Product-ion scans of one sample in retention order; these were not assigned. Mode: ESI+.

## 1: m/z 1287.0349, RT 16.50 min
# ++++ (> 50 %)
1287.032	1286.531	1287.535

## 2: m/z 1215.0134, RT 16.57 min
# ++++ (> 50 %)
1215.010	1214.510	1215.512

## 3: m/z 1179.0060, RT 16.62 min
# ++++ (> 50 %)
1179.005	1178.502

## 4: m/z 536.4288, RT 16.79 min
# ++++ (> 50 %)
536.428
# +++ (20–50 %)
489.428
# ++ (5–20 %)
490.431	419.350	347.293	277.215	324.226	291.229	415.354	433.365	319.259

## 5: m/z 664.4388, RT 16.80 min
# ++++ (> 50 %)
664.435
# ++ (5–20 %)
662.439

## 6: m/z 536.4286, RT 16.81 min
# ++++ (> 50 %)
536.427
# +++ (20–50 %)
489.428
# ++ (5–20 %)
419.350	347.292	277.215	490.430	415.357	416.362	324.227	292.237	291.232	352.310	293.246	417.366

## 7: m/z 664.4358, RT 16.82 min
# ++++ (> 50 %)
664.435
# + (≤ 5 %)
662.444

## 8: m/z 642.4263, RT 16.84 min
# ++++ (> 50 %)
642.422	642.923

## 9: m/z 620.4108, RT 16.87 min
# ++++ (> 50 %)
620.411
# ++ (5–20 %)
540.010
# + (≤ 5 %)
89.059

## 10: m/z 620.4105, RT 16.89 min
# ++++ (> 50 %)
620.408
# + (≤ 5 %)
540.008

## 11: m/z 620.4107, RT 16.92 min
# ++++ (> 50 %)
620.410
# + (≤ 5 %)
540.006

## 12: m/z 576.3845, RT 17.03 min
# ++++ (> 50 %)
576.384

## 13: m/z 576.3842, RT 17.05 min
# ++++ (> 50 %)
576.384

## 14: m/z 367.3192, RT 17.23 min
# ++++ (> 50 %)
367.320
# +++ (20–50 %)
310.261	254.198
# ++ (5–20 %)
311.264	198.135

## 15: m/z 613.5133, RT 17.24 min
# ++++ (> 50 %)
329.242
# ++ (5–20 %)
330.246

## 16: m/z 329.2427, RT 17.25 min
# ++++ (> 50 %)
329.243
# ++ (5–20 %)
327.347
# + (≤ 5 %)
257.266

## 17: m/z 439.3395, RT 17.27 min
# ++++ (> 50 %)
439.339
# + (≤ 5 %)
437.239

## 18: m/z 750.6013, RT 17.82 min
# ++++ (> 50 %)
413.266
# +++ (20–50 %)
414.270
# ++ (5–20 %)
301.142
# + (≤ 5 %)
415.275	189.015	360.323	302.144

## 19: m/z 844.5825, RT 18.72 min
# ++++ (> 50 %)
844.580	845.082
# ++ (5–20 %)
843.563

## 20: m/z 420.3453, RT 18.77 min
# ++++ (> 50 %)
420.345
# ++ (5–20 %)
122.058	149.023
# + (≤ 5 %)
114.091	127.147

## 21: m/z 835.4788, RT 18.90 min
# ++++ (> 50 %)
835.480
# +++ (20–50 %)
409.183
# ++ (5–20 %)
323.147	495.220	281.100	295.116	581.260	535.326	309.130	223.095	449.286	367.141	410.190	237.109

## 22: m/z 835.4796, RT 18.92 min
# ++++ (> 50 %)
835.478
# ++ (5–20 %)
409.181	323.146	832.555	495.220	281.098	581.258	309.129	535.323	295.114	237.109
# + (≤ 5 %)
395.168

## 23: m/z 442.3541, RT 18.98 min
# ++++ (> 50 %)
91.054	442.353
# ++ (5–20 %)
350.290	92.058
# + (≤ 5 %)
196.143

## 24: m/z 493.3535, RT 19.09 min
# ++++ (> 50 %)
493.349
# +++ (20–50 %)
405.327
# ++ (5–20 %)
433.320	406.330
# + (≤ 5 %)
223.095

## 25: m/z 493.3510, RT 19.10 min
# ++++ (> 50 %)
493.348
# ++ (5–20 %)
405.326
# + (≤ 5 %)
223.093	433.320	406.332	237.109

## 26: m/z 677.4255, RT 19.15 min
# ++++ (> 50 %)
677.422
# +++ (20–50 %)
309.131	675.423	223.094
# ++ (5–20 %)
395.168	195.063	477.318	281.100	327.227	310.135
# + (≤ 5 %)
675.185	563.352	396.170

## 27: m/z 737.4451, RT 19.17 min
# ++++ (> 50 %)
737.443
# +++ (20–50 %)
309.131	395.168	281.099
# ++ (5–20 %)
223.094	481.205	195.063	537.341	310.135	451.301	367.135	396.172

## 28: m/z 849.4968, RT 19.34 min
# ++++ (> 50 %)
849.494
# +++ (20–50 %)
395.167
# ++ (5–20 %)
281.100	309.131	481.206	567.241	367.137	563.355	223.095
# + (≤ 5 %)
195.063	396.172	477.317	649.392	310.134

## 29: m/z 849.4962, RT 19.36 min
# ++++ (> 50 %)
849.493
# +++ (20–50 %)
395.167
# ++ (5–20 %)
309.131	281.099	481.203	567.241	367.137	563.354	195.062
# + (≤ 5 %)
396.171	223.093	649.389	477.318	568.243

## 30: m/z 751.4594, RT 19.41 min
# ++++ (> 50 %)
751.458
# +++ (20–50 %)
323.146	409.183
# ++ (5–20 %)
281.100	748.738	237.109	748.485	748.989	537.339	295.118	451.302	195.060	495.221	309.129

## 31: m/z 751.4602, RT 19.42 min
# ++++ (> 50 %)
751.460
# ++ (5–20 %)
323.146	748.740	409.182	281.098	748.486	223.094	195.063	495.218	309.129	395.168	295.119	748.986	237.111

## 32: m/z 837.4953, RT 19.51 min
# ++++ (> 50 %)
837.494
# ++ (5–20 %)
409.183	395.167	323.146	281.100	835.571	309.129	495.220	195.063
# + (≤ 5 %)
295.115	581.253	537.334	367.139	451.301

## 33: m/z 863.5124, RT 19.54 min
# ++++ (> 50 %)
863.509
# +++ (20–50 %)
409.184
# ++ (5–20 %)
323.147	495.220	581.258	281.101	295.114
# + (≤ 5 %)
563.354	477.317	410.188	367.140	860.580	649.391	381.151

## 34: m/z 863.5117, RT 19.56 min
# ++++ (> 50 %)
863.510
# +++ (20–50 %)
409.183
# ++ (5–20 %)
495.219	323.146	281.099	581.257	295.116	410.189	563.354
# + (≤ 5 %)
309.131	195.061	367.135	477.317	381.152

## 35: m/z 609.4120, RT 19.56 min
# ++++ (> 50 %)
609.411	609.744
# ++ (5–20 %)
608.740

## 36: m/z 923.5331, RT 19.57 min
# ++++ (> 50 %)
923.531
# ++ (5–20 %)
409.184	495.220	281.100	581.260
# + (≤ 5 %)
667.297	323.147	367.140	295.115	395.167

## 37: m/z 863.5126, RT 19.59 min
# ++++ (> 50 %)
863.511
# ++ (5–20 %)
409.184	323.148	495.220	581.256	309.130	281.100	563.356	295.116
# + (≤ 5 %)
195.063	367.135	395.168	410.185	237.110

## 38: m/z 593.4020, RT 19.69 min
# ++++ (> 50 %)
593.402
# +++ (20–50 %)
223.094	309.131
# ++ (5–20 %)
195.063	310.134
# + (≤ 5 %)
224.098	479.337	525.289	393.300

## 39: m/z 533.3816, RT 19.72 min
# ++++ (> 50 %)
533.382
# ++ (5–20 %)
223.095

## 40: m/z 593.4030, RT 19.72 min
# ++++ (> 50 %)
593.403
# +++ (20–50 %)
223.095	309.132
# ++ (5–20 %)
195.063
# + (≤ 5 %)
479.337	224.099	310.135	393.299	525.291

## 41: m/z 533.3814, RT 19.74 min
# ++++ (> 50 %)
533.381
# ++ (5–20 %)
223.094

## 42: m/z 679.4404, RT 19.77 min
# ++++ (> 50 %)
679.439
# +++ (20–50 %)
309.131	223.094
# ++ (5–20 %)
395.170	195.063	281.100	479.334	310.134
# + (≤ 5 %)
396.172	565.370	200.952

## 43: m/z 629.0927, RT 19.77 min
# ++++ (> 50 %)
628.758	629.093	629.425

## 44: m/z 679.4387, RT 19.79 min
# ++++ (> 50 %)
679.439	309.131
# +++ (20–50 %)
223.094	395.169
# ++ (5–20 %)
195.063	479.336	281.099	310.136
# + (≤ 5 %)
565.373	480.340	677.468	676.975	677.792

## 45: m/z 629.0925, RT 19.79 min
# ++++ (> 50 %)
629.093	628.759	629.427

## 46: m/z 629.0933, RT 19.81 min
# ++++ (> 50 %)
628.759	629.093	629.428

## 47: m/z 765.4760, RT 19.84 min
# ++++ (> 50 %)
765.474
# +++ (20–50 %)
309.132	395.168	281.100
# ++ (5–20 %)
762.747	762.995	763.247	481.205	223.095	195.064	565.369	763.505	762.496	396.173

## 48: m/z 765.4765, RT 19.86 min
# ++++ (> 50 %)
765.472
# +++ (20–50 %)
309.130	395.167
# ++ (5–20 %)
281.098	481.204	223.094	762.995	195.062	762.746	565.371	763.248	479.335	396.171	763.504

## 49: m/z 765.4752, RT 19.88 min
# ++++ (> 50 %)
765.475
# +++ (20–50 %)
309.131	395.168
# ++ (5–20 %)
281.100	481.205	223.094	195.063	565.374	479.334	762.998	396.171	762.750	310.133
# + (≤ 5 %)
367.138

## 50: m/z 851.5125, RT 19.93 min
# ++++ (> 50 %)
851.512
# +++ (20–50 %)
395.169
# ++ (5–20 %)
309.132	281.100	481.205	567.240	367.137	565.372	223.094	195.063
# + (≤ 5 %)
396.171	651.405	479.334	482.209

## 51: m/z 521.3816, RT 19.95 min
# ++++ (> 50 %)
521.381
# ++ (5–20 %)
237.110

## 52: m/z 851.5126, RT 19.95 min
# ++++ (> 50 %)
851.511
# +++ (20–50 %)
395.169
# ++ (5–20 %)
309.131	281.100	481.204	567.242	367.135	565.372
# + (≤ 5 %)
195.062	223.094	651.408	396.171	482.207	479.336

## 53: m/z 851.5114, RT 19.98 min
# ++++ (> 50 %)
851.510
# +++ (20–50 %)
395.168
# ++ (5–20 %)
309.130	481.204	281.099	567.242	367.135	223.093	565.370	396.170
# + (≤ 5 %)
651.407	195.062	482.209	310.135

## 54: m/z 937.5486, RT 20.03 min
# ++++ (> 50 %)
937.547
# ++ (5–20 %)
395.167	481.204	309.130	567.240	281.099	367.136
# + (≤ 5 %)
653.277	651.410	565.369	482.208	737.443	396.171

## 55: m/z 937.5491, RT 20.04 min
# ++++ (> 50 %)
937.545
# ++ (5–20 %)
395.167	481.205	309.131	281.100	367.136	567.238
# + (≤ 5 %)
653.279	737.446	396.171	651.404	195.062	223.093	565.372

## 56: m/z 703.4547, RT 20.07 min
# ++++ (> 50 %)
703.453
# + (≤ 5 %)
226.952

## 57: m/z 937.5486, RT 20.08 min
# ++++ (> 50 %)
937.548
# ++ (5–20 %)
395.169	481.206	567.240	309.130	367.137

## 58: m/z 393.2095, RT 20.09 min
# ++++ (> 50 %)
393.210
# ++ (5–20 %)
144.138

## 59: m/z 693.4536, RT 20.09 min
# ++++ (> 50 %)
693.454
# +++ (20–50 %)
323.146	237.110
# ++ (5–20 %)
409.184	479.335	195.062	281.099	324.149
# + (≤ 5 %)
209.079	295.116	223.094

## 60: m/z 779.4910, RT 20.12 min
# ++++ (> 50 %)
779.490
# +++ (20–50 %)
323.147	409.182
# ++ (5–20 %)
495.220	281.100	237.111	565.370	195.062	479.333	295.115	777.509	777.256	777.005	777.758

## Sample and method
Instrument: impact II
Method: positive mode, impact II
Run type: blank
Project: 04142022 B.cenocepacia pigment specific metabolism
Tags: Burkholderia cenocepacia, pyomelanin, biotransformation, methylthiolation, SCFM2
